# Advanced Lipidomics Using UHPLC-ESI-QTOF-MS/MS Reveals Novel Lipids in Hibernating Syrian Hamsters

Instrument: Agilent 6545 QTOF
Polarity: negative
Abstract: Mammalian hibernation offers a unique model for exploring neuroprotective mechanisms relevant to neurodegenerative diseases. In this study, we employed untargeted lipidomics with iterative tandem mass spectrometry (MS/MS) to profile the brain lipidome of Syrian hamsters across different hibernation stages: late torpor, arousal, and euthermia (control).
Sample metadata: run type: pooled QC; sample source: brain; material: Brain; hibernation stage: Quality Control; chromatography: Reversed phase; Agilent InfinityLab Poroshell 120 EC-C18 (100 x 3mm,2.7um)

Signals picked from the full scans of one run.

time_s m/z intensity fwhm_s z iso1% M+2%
719 483.311 9.9e2 6 - - -
719 779.589 5.0e3 9 - - -
719 353.341 4.9e3 32 - - -
719 1058.671 4.4e3 3 1 57 -
719 765.623 4.4e3 6 1 50 -
719 1052.767 3.6e3 3 1 77 -
719 920.679 2.4e3 3 - - -
719 945.613 2.4e3 2 - - -
719 831.595 2.0e3 17 - - -
719 673.540 1.7e3 4 - - -
719 1012.647 1.6e3 4 - - -
719 1096.933 1.6e3 2 - - -
719 911.646 1.6e3 3 - - -
719 1084.686 1.3e3 2 - - -
719 653.499 1.1e3 3 - - -
719 983.992 9.6e2 5 - - -
720 805.595 5.3e3 3 - - -
720 982.674 4.0e3 5 1 56 32
720 481.425 3.8e3 36 1 38 -
720 976.668 3.6e3 3 1 58 -
720 972.646 3.6e3 2 1 72 -
720 1038.662 3.5e3 6 1 67 32
720 475.405 3.2e3 16 - - -
720 883.612 2.8e3 3 1 52 -
720 495.441 2.5e3 29 - - -
720 613.361 1.8e3 40 - - -
720 912.706 1.7e3 2 - - -
720 423.297 1.6e3 66 - - -
720 1120.663 1.5e3 6 - - -
720 1140.674 1.5e3 2 - - -
720 662.608 1.4e3 2 - - -
720 797.562 1.3e3 49 - - -
720 299.258 1.0e3 4 - - -
720 852.691 4.6e3 3 1 52 -
720 855.655 4.1e3 4 1 60 -
720 467.409 3.6e3 12 - - -
720 641.536 1.9e3 5 - - -
720 187.096 1.4e3 7 - - -
720 1064.676 1.3e3 4 - - -
720 171.138 1.3e3 41 - - -
721 970.614 3.5e3 3 1 64 -
721 824.614 3.4e3 5 1 57 -
721 976.735 2.1e3 2 - - -
721 579.533 1.7e3 2 - - -
721 1052.616 1.5e3 2 - - -
721 657.577 6.2e3 3 1 48 -
721 942.633 5.7e3 2 1 66 -
721 892.603 3.7e3 6 1 54 -
721 974.687 2.8e3 3 - - -
721 630.558 2.5e3 2 - - -
721 656.573 2.3e3 3 - - -
721 1094.952 2.2e3 2 - - -
721 893.686 2.1e3 3 - - -
721 910.705 2.0e3 6 - - -
721 1138.694 2.0e3 2 - - -
721 1008.693 1.9e3 3 1 65 -
721 734.592 1.9e3 3 - - -
721 771.456 1.5e3 14 - - -
721 1116.711 1.3e3 2 - - -
722 1028.768 5.5e3 3 1 77 -
722 683.593 4.5e3 3 1 49 -
722 1056.691 4.2e3 3 1 51 -
722 681.528 3.3e3 7 1 51 -
722 866.589 3.3e3 6 - - -
722 1180.682 1.6e3 2 - - -
722 794.605 1.4e3 4 - - -
722 757.626 1.1e3 2 - - -
722 422.298 4.5e3 168 - - -
722 695.546 3.4e3 21 - - -
722 984.741 2.7e3 2 - - -
722 551.503 1.6e3 43 - - -
722 754.656 1.5e3 3 - - -
722 713.432 1.4e3 22 - - -
722 909.656 1.1e3 3 - - -
723 727.619 5.3e3 3 1 40 -
723 1010.756 5.0e3 3 1 77 -
723 687.513 3.3e3 3 1 50 -
723 964.706 3.1e3 2 1 55 -
723 938.689 3.0e3 2 - - -
723 936.674 2.3e3 2 - - -
723 663.514 2.1e3 6 - - -
723 821.593 2.0e3 3 - - -
723 948.590 2.0e3 5 - - -
723 143.990 1.7e3 4 - - -
723 978.750 1.5e3 3 - - -
723 823.598 1.5e3 5 - - -
723 738.594 1.3e3 20 - - -
723 606.480 1.1e3 13 - - -
723 997.011 8.1e2 3 - - -
723 746.591 6.1e3 3 1 47 -
723 579.516 5.4e3 3 1 49 -
723 796.665 5.1e3 3 1 48 -
723 722.629 4.9e3 3 1 52 -
723 701.602 3.7e3 4 1 60 -
723 698.587 3.4e3 2 - - -
723 642.558 3.3e3 3 1 62 48
723 700.596 3.2e3 3 - - -
723 725.604 3.2e3 3 1 57 -
723 720.578 3.0e3 3 - - -
723 632.597 2.7e3 4 1 57 -
723 664.622 2.5e3 3 - - -
723 752.607 1.9e3 6 - - -
723 910.658 1.8e3 3 - - -
723 674.582 1.7e3 3 - - -
723 693.566 1.6e3 5 - - -
723 419.238 1.5e3 6 - - -
723 998.747 1.5e3 3 - - -
723 1201.717 1.4e3 2 - - -
723 809.620 1.4e3 3 - - -
723 974.608 1.2e3 20 - - -
723 345.014 1.1e3 3 - - -
724 1037.711 5.4e3 3 1 58 22
724 699.588 3.7e3 3 - - -
724 593.019 3.7e3 5 - - -
724 636.592 3.3e3 3 1 44 -
724 1036.772 3.2e3 4 1 74 -
724 1119.714 2.6e3 3 1 61 -
724 696.549 1.8e3 23 - - -
724 551.029 1.8e3 4 - - -
724 672.571 1.7e3 2 - - -
724 593.550 1.6e3 32 - - -
724 359.030 1.3e3 3 - - -
724 752.570 1.2e3 2 - - -
724 294.179 1.2e3 39 - - -
724 337.234 4.4e3 364 1 21 -
724 365.266 4.4e3 290 1 27 -
724 709.608 3.7e3 3 - - -
724 897.668 2.5e3 3 - - -
724 331.263 2.3e3 3 - - -
724 675.022 2.1e3 4 - - -
724 682.589 1.9e3 2 - - -
724 1024.758 1.9e3 4 1 66 -
724 288.029 1.6e3 64 - - -
724 799.012 1.5e3 3 - - -
724 157.122 1.3e3 24 - - -
724 529.271 1.0e3 2 - - -
725 509.456 2.1e3 20 - - -
725 751.607 1.9e3 27 - - -
725 456.280 9.9e2 7 - - -
725 840.692 3.9e3 5 1 60 -
725 957.710 3.2e3 4 1 44 -
725 287.993 3.1e3 367 - - -
725 896.681 1.8e3 2 - - -
725 650.301 1.8e3 5 - - -
725 707.537 1.8e3 3 - - -
725 721.607 1.5e3 3 - - -
725 896.552 1.3e3 3 - - -
725 477.466 1.2e3 2 - - -
725 232.170 1.0e3 4 - - -
725 341.267 9.0e2 3 - - -
726 812.616 4.0e3 3 1 47 -
726 1084.602 3.5e3 5 1 65 24
726 709.564 2.8e3 8 - - -
726 994.716 2.6e3 3 1 66 -
726 928.669 2.6e3 4 1 69 -
726 605.477 2.3e3 25 - - -
726 960.741 2.2e3 2 1 67 -
726 966.686 2.0e3 3 1 83 -
726 730.576 1.9e3 3 - - -
726 537.487 1.8e3 47 - - -
726 894.617 1.7e3 6 - - -
726 934.696 1.4e3 2 - - -
726 923.573 1.2e3 4 - - -
726 854.574 1.2e3 4 - - -
726 1038.780 1.1e3 3 - - -
726 786.605 2.2e3 4 1 49 -
726 1110.947 2.0e3 2 - - -
726 1166.606 1.7e3 4 - - -
726 817.641 1.7e3 2 - - -
726 611.525 1.6e3 2 - - -
726 557.492 1.4e3 3 - - -
726 306.217 1.3e3 10 - - -
726 936.581 1.2e3 3 - - -
726 984.669 1.1e3 2 - - -
727 990.682 6.0e3 3 1 55 19
727 1072.686 5.9e3 3 1 67 25
727 958.628 5.5e3 3 1 63 26
727 1610.289 3.3e3 2 1 108 60
727 908.602 3.0e3 3 1 53 -
727 841.568 2.5e3 4 - - -
727 906.603 2.3e3 3 1 58 -
727 1104.868 2.3e3 2 1 82 -
727 944.657 1.9e3 3 - - -
727 1196.676 1.7e3 3 - - -
727 1118.884 1.7e3 2 1 81 -
727 926.704 1.5e3 2 - - -
727 1082.916 1.4e3 2 - - -
727 936.738 1.3e3 2 - - -
727 1152.868 1.3e3 2 - - -
727 1054.783 5.3e3 3 1 79 32
727 1154.688 2.2e3 4 1 67 -
727 867.596 2.1e3 16 1 82 -
727 648.285 2.0e3 5 - - -
727 871.625 1.9e3 14 - - -
727 962.756 1.8e3 3 1 68 -
727 613.498 1.3e3 3 - - -
727 303.231 1.2e3 2 - - -
727 1278.680 1.0e3 3 - - -
727 1132.708 9.6e2 2 - - -
727 814.307 7.6e2 3 - - -
728 449.327 5.2e3 301 - - -
728 1028.616 3.8e3 5 1 65 31
728 1110.617 2.4e3 5 1 50 -
728 185.154 1.4e3 132 - - -
728 730.289 1.3e3 3 - - -
728 739.590 1.2e3 4 - - -
728 134.894 1.0e3 3 - - -
728 949.598 1.0e3 11 - - -
728 399.311 1.7e3 5 - - -
728 972.630 1.4e3 4 1 55 -
728 809.581 1.3e3 8 - - -
728 884.677 1.0e3 5 - - -
729 639.512 5.3e3 3 1 43 41
729 631.506 4.8e3 3 1 52 37
729 595.540 4.0e3 23 1 50 -
729 861.676 3.1e3 6 - - -
729 884.717 2.9e3 3 1 75 -
729 389.290 1.8e3 4 - - -
729 914.685 1.4e3 5 - - -
729 704.579 1.2e3 12 - - -
729 625.572 8.8e2 2 - - -
729 858.702 6.0e3 3 1 65 -
729 834.656 2.2e3 4 1 53 -
729 744.624 1.4e3 3 - - -
729 443.337 1.1e3 3 - - -
729 313.166 9.7e2 3 - - -
729 799.684 9.5e2 2 - - -
729 725.450 8.8e2 6 - - -
730 417.321 4.5e3 5 1 26 -
730 1004.767 4.3e3 3 1 63 -
730 695.635 3.3e3 3 1 38 -
730 836.695 2.4e3 3 - - -
730 415.306 1.9e3 3 - - -
730 669.619 1.9e3 4 - - -
730 768.668 1.8e3 4 1 59 -
730 899.696 1.7e3 2 - - -
730 309.279 1.6e3 4 - - -
730 771.644 1.5e3 3 - - -
730 240.968 1.5e3 90 - - -
730 213.185 1.2e3 30 - - -
730 221.153 8.1e2 7 - - -
730 1030.782 4.3e3 3 1 70 -
730 924.674 3.0e3 3 1 63 -
730 970.668 1.6e3 3 - - -
730 701.572 1.5e3 7 1 65 -
730 205.159 1.2e3 59 - - -
730 789.627 1.1e3 97 - - -
731 1034.709 4.4e3 3 1 52 19
731 981.772 3.9e3 2 - - -
731 738.659 2.3e3 4 1 50 -
731 924.804 2.2e3 4 1 63 -
731 1056.690 1.8e3 2 - - -
731 974.688 1.1e3 2 - - -
731 701.602 8.8e2 2 - - -
731 902.854 6.2e3 3 1 69 28
731 930.885 6.2e3 3 1 67 24
731 1006.783 5.2e3 3 1 60 24
731 726.539 5.0e3 3 1 46 103
731 158.974 3.7e3 5 - - -
731 972.806 2.1e3 4 1 76 -
731 938.821 2.0e3 4 - - -
731 664.624 2.0e3 5 1 62 -
731 952.835 1.6e3 3 - - -
731 958.789 1.5e3 3 1 67 -
731 986.821 1.4e3 3 - - -
732 712.636 5.8e3 4 1 47 -
732 734.592 4.5e3 4 1 52 -
732 620.598 2.9e3 3 1 56 -
732 130.943 2.4e3 4 - - -
732 736.644 2.3e3 4 1 63 -
732 746.642 2.3e3 4 1 48 -
732 650.609 1.3e3 4 - - -
732 696.622 1.2e3 4 - - -
732 720.605 1.2e3 3 - - -
732 722.633 1.1e3 5 - - -
732 1038.786 2.1e3 3 1 69 -
732 742.652 1.4e3 6 - - -
732 715.617 1.4e3 2 - - -
732 948.591 1.2e3 9 - - -
733 860.673 3.5e3 7 - - -
733 793.655 3.2e3 6 1 60 -
733 983.017 2.9e3 4 - - -
733 1015.791 2.8e3 6 - - -
733 745.630 1.8e3 7 - - -
733 242.965 8.4e2 5 - - -
733 577.395 8.3e2 7 - - -
733 732.650 4.9e3 4 1 42 -
733 1052.718 3.1e3 3 1 60 -
733 910.695 2.9e3 3 1 56 -
733 942.681 2.7e3 4 1 59 -
733 1074.701 2.1e3 3 1 59 -
733 733.597 1.9e3 7 - - -
733 908.634 1.8e3 3 1 74 43
733 992.697 1.5e3 3 - - -
733 1469.945 1.4e3 4 1 114 -
733 727.610 1.3e3 5 - - -
733 1037.776 1.0e3 4 - - -
733 690.637 9.3e2 2 - - -
734 826.633 6.0e3 3 1 50 -
734 860.658 3.7e3 3 - - -
734 396.392 3.3e3 28 - - -
734 1040.802 1.9e3 4 1 71 -
734 911.644 1.5e3 3 - - -
734 1011.762 1.5e3 4 - - -
734 960.630 1.5e3 3 - - -
734 810.610 1.4e3 3 - - -
734 665.526 1.3e3 6 - - -
734 885.627 1.2e3 2 - - -
734 846.616 8.3e2 11 - - -
734 340.329 7.7e2 9 - - -
734 876.671 3.7e3 2 1 56 46
734 833.629 3.6e3 3 - - -
734 852.609 2.5e3 4 1 52 -
734 878.625 2.4e3 3 1 58 -
734 900.715 2.3e3 3 1 66 -
734 882.619 2.0e3 4 1 55 -
734 982.718 1.7e3 2 - - -
734 607.565 1.4e3 10 - - -
734 934.612 1.2e3 3 - - -
734 637.416 1.1e3 16 - - -
735 854.708 4.1e3 5 1 53 23
735 1026.774 2.1e3 3 1 73 93
735 904.690 1.4e3 6 - - -
735 232.169 1.3e3 125 - - -
735 956.716 1.1e3 5 - - -
735 917.703 9.0e2 3 - - -
735 1519.960 8.7e2 4 - - -
735 988.773 4.8e3 3 1 71 -
735 1014.787 4.5e3 6 - - -
735 883.687 2.0e3 4 1 61 -
735 579.534 2.0e3 23 1 46 -
735 914.728 1.2e3 4 1 77 -
735 651.556 1.1e3 3 - - -
735 1048.756 1.1e3 3 - - -
735 1074.770 7.9e2 2 - - -
736 410.407 2.2e3 30 - - -
736 1052.788 1.9e3 3 1 52 80
736 1545.974 9.8e2 4 1 113 -
736 938.757 5.6e3 3 1 56 -
736 928.700 3.6e3 5 1 51 19
736 581.529 2.7e3 3 1 43 -
736 898.734 2.4e3 3 1 51 -
736 1056.798 1.9e3 3 1 75 -
736 565.519 1.8e3 37 1 50 -
736 677.570 1.7e3 4 - - -
736 694.481 1.2e3 42 - - -
736 670.573 1.0e3 4 - - -
736 864.573 8.8e2 3 - - -
737 902.684 5.3e3 5 1 57 -
737 954.722 3.9e3 3 1 70 -
737 926.692 2.6e3 3 1 56 -
737 1036.724 1.4e3 3 1 82 -
737 669.569 1.2e3 5 - - -
737 810.587 8.8e2 2 - - -
737 1092.705 7.9e2 3 - - -
737 990.788 6.2e3 4 1 69 24
737 409.404 5.8e3 32 - - -
737 626.359 3.6e3 3 1 41 -
737 984.687 2.6e3 5 1 47 -
737 899.683 2.3e3 4 - - -
737 1495.960 1.7e3 7 1 78 -
737 1066.691 1.4e3 6 - - -
737 1517.944 1.0e3 5 1 76 -
737 782.685 9.6e2 2 - - -
737 709.560 9.4e2 7 - - -
737 861.675 7.8e2 2 - - -
738 741.603 4.9e3 4 1 63 19
738 695.582 4.5e3 3 - - -
738 648.629 2.3e3 3 1 50 -
738 1010.703 1.1e3 5 1 72 -
738 925.698 1.0e3 3 - - -
738 728.558 9.3e2 3 - - -
738 671.542 8.2e2 2 - - -
738 1058.811 8.1e2 4 - - -
738 759.614 1.9e3 5 - - -
738 884.717 1.8e3 3 1 62 -
738 658.590 1.2e3 3 - - -
738 721.598 1.1e3 5 - - -
738 736.607 1.0e3 3 - - -
738 331.263 9.8e2 2 - - -
738 1446.950 8.4e2 2 - - -
738 373.201 7.9e2 12 - - -
738 259.998 7.7e2 7 - - -
739 691.543 4.1e3 4 1 55 40
739 1521.974 1.6e3 5 1 99 -
739 1004.767 1.5e3 2 1 69 -
739 695.550 9.8e2 12 - - -
739 955.970 8.7e2 5 - - -
739 1543.959 8.7e2 2 - - -
739 696.604 4.4e3 3 - - -
739 752.676 4.3e3 3 1 45 -
739 755.651 1.9e3 4 1 48 -
739 652.614 1.7e3 2 1 39 -
739 660.628 1.4e3 2 - - -
739 549.524 9.3e2 3 - - -
740 774.622 3.2e3 3 - - -
740 780.634 2.6e3 4 1 48 -
740 734.664 2.3e3 3 1 53 -
740 666.638 1.8e3 3 1 50 -
740 1030.783 1.7e3 3 1 77 -
